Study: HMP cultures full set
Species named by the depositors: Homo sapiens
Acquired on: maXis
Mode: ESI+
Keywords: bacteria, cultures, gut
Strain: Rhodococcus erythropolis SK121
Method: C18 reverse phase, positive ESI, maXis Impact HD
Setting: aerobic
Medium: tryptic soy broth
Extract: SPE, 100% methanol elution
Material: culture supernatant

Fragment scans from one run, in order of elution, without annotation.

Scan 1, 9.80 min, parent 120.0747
93.0637,8
97.0008,5
105.0650,41
120.0761,100

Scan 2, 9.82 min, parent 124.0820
80.0416,2
83.0530,5
105.0618,2
106.0492,3
106.0667,3
107.0517,2
107.0690,1
108.0517,3
124.0816,100

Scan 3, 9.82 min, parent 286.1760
116.0654,100
117.0656,13
143.1134,26
150.9323,8
170.1050,7
171.0840,7
171.1068,16
205.0854,7
210.8980,9
217.0909,14
218.9155,7
219.8852,6
220.8788,10
235.8736,8
240.0571,6
241.9919,9
254.3138,6
261.8874,10
268.2088,5
284.1198,4
284.2970,12

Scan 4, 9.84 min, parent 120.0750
91.0569,11
93.0670,17
95.0356,6
97.0033,9
98.9528,7
103.0478,19
105.0404,5
105.0642,50
120.0755,100

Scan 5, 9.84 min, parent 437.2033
119.0412,6
136.0715,40
203.0993,100
204.0974,8
207.1114,32
233.1280,5
235.1066,7
237.1215,4
246.0542,4
267.0681,6
393.1959,5

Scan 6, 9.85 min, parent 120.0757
93.0658,12
105.0628,58
118.0729,4
120.0755,100

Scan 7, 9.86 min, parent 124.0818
84.0520,2
93.9511,2
104.0536,2
106.0657,8
121.9579,2
124.0816,100

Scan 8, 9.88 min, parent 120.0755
82.9289,6
103.0485,16
105.0633,56
120.0775,100

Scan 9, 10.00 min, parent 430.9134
90.9690,62
158.9603,42
226.9489,100
227.9495,6

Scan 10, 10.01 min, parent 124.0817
83.0533,9
84.0495,3
107.0596,6
124.0821,100

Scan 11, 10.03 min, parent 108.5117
77.9907,15
86.9981,100
87.9994,27
88.0172,7
95.0053,13
96.0037,83
96.8991,9
97.0038,70
98.0030,16
99.0054,9
99.9390,16
100.0087,9
100.0910,8
105.0028,8
106.0093,65
107.0054,8

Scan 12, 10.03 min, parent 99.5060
74.9288,4
78.9930,8
86.9996,5
87.9972,40
96.0036,6
97.0030,100
97.9983,9
